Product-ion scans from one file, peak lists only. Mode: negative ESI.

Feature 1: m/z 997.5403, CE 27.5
127.0757	10
153.0915	8
163.1125	8
171.1023	11
185.1180	14
197.1182	14
207.1026	15
209.1182	84
289.1816	10
307.1922	85
325.2027	100
635.3085	9
653.3188	9
671.3299	12

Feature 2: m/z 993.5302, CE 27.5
71.0127	97
73.0284	86
83.0127	32
89.0234	21
101.0235	95
113.0236	35
119.0342	15
143.0343	12
149.0449	23
161.0450	38
197.1181	22
221.0665	17
315.1456	25
535.3135	100

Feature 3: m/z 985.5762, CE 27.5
71.0126	4
153.1279	3
181.1231	4
247.2073	5
277.2180	8
291.1973	25
309.2077	100
310.2116	9
397.1360	14
415.1455	4

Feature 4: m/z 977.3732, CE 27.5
71.0127	16
79.9561	4
80.9641	16
85.0284	5
96.9591	13
113.0235	9
115.0028	14
138.9700	4
175.0243	25
192.9808	5
254.9818	100
525.0352	5

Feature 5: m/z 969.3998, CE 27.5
75.0076	25
199.0400	20
209.1180	22
227.0350	51
228.0426	22
283.1347	73
309.1501	27
311.1299	16
353.1401	48
817.3670	100
818.3707	20
849.3896	19
893.3832	29
925.4109	18

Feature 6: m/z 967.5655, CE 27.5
71.0127	7
89.0233	6
101.0234	6
195.1387	8
223.1339	6
275.2021	5
293.2128	100
294.2162	8
397.1358	16
415.1463	10
691.3545	3

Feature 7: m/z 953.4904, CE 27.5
71.0126	7
89.0235	10
101.0232	10
116.9277	9
209.1181	100
227.1292	12
277.2178	36
379.1255	17
397.1359	41
589.2515	13
607.2635	11
675.3574	7
867.4793	7
953.4902	37

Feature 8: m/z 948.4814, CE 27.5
71.0127	21
89.0233	12
101.0236	13
209.1181	100
210.1213	38
211.1235	8
227.1295	13
277.2181	20
278.2225	17
279.2246	8
293.2139	8
397.1371	20
398.1393	14
399.1422	10

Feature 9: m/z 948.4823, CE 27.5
71.0125	27
89.0234	15
101.0234	14
125.0235	11
209.1181	100
210.1218	27
227.1287	14
255.2338	27
277.2177	21
278.2213	10
293.2136	20
397.1368	44
398.1392	24
415.1465	14

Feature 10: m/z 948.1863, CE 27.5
85.0284	7
113.0236	11
137.0236	8
151.0031	10
164.0348	14
268.0380	7
269.0457	17
281.0461	13
285.0409	29
308.0570	45
326.0675	100
327.0715	9
484.0892	12
502.1001	49

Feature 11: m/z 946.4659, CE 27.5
71.0127	33
101.0232	24
109.0648	31
163.1119	26
207.1024	80
208.1057	55
209.1171	28
225.1136	37
277.2171	48
278.2211	39
397.1354	41
398.1399	28
399.1408	30
886.4801	100

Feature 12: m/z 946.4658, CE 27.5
71.0129	44
89.0234	38
101.0234	30
109.0648	34
116.9276	36
207.1030	83
208.1060	51
225.1132	31
277.2177	79
278.2219	62
397.1385	42
398.1378	35
399.1393	25
886.4790	100

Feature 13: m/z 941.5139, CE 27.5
71.0127	20
89.0234	15
101.0236	14
113.0236	10
125.0237	7
195.1388	13
205.1236	10
223.1340	100
277.2177	58
379.1255	10
397.1358	50
415.1459	9
603.2673	19
621.2781	19

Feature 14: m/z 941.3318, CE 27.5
71.0127	5
85.0285	12
95.0129	4
99.0078	4
113.0236	24
175.0244	12
269.0461	100
270.0493	7
285.0410	4
445.0786	38
446.0821	4

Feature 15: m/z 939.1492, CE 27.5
85.0285	4
133.0287	8
149.0238	5
151.0031	8
255.0304	5
283.0255	4
285.0410	77
286.0446	6
301.0358	100
302.0394	7
461.0736	45
462.0770	5
477.0684	60
478.0712	5

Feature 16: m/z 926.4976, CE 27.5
71.0127	44
85.1077	19
101.0234	29
209.1182	100
210.1215	71
211.1237	23
227.1269	22
238.9148	18
255.2333	57
256.2364	34
358.8415	19
397.1346	22
398.1413	28
399.1380	24

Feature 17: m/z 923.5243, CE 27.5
71.0127	12
89.0234	9
101.0235	10
113.0237	6
125.0235	5
209.1181	100
210.1217	5
227.1291	10
235.0828	4
255.2333	40
379.1254	12
397.1358	34
415.1471	7
607.2578	4

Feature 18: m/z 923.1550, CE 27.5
85.0284	9
113.0235	18
139.0030	12
151.0031	9
175.0245	10
181.0138	8
255.0301	13
269.0460	36
283.0255	10
285.0410	40
301.0359	100
445.0787	14
461.0735	18
477.0683	49

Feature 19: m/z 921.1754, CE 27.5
71.0127	9
85.0284	23
95.0128	7
99.0079	8
113.0236	37
175.0244	19
269.0461	24
284.0333	66
285.0374	7
299.0568	100
300.0601	8
445.0783	6
475.0893	78
476.0934	9

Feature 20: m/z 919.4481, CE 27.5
71.0127	25
89.0232	23
101.0232	21
201.1130	23
207.1024	83
209.1183	25
225.1132	51
277.2180	74
397.1356	96
415.1457	23
859.4730	29
883.4703	100
884.4766	21
919.4525	57

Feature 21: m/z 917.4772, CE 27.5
71.0127	56
89.0234	22
101.0235	22
113.0235	14
171.1021	42
201.1130	31
207.1024	24
209.1181	47
225.1132	43
275.2014	12
291.1968	27
293.2130	100
397.1358	47
415.1460	19

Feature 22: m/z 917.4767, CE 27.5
71.0127	19
89.0234	14
96.9591	9
101.0234	13
171.1022	7
197.1181	16
209.1182	100
210.1215	8
227.1290	15
291.1971	23
293.2131	7
309.2078	67
397.1361	36
415.1467	14

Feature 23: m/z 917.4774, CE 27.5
71.0127	45
89.0234	22
101.0235	27
113.0235	15
171.1022	54
201.1129	40
207.1025	26
209.1182	66
225.1132	55
275.2023	16
291.1969	25
293.2128	100
397.1357	50
415.1461	20

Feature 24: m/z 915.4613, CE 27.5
71.0127	24
89.0234	10
101.0235	13
113.0236	6
197.1180	55
207.1026	10
209.1182	25
225.1132	8
289.1817	6
293.2123	10
307.1920	9
309.2073	9
397.1354	11
915.4614	100

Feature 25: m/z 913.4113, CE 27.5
133.0287	4
151.0030	3
285.0411	100
286.0445	7
461.0736	57
462.0776	6

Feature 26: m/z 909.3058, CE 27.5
71.0127	5
85.0284	13
95.0128	4
99.0078	4
113.0236	23
117.0337	3
175.0244	13
269.0460	100
270.0495	7
445.0785	39
446.0820	4

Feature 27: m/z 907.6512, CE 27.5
211.1338	8
229.1446	100
230.1479	5
269.0464	4
677.4985	34
678.5013	7

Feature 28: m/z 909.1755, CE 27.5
133.0287	5
151.0030	4
271.0253	4
284.0334	7
285.0411	100
286.0448	8
299.0208	4
447.0942	12
461.0735	67
462.0789	10

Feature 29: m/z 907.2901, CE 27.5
65.0021	19
71.0127	10
83.0128	10
107.0129	25
125.0237	39
151.0031	62
297.1503	18
315.1606	12
325.1451	16
343.1558	24
449.1622	13
731.2573	78
732.2588	13
907.2896	100

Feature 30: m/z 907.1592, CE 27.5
85.0284	5
113.0235	9
175.0246	5
269.0461	13
285.0410	100
286.0446	6
445.0790	4
461.0735	39
462.0767	3

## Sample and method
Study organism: Causonis japonica
Mass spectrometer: Q Exactive
Project: Reference metabolome of Causonis japonica, several tissues, redundant spectra removed
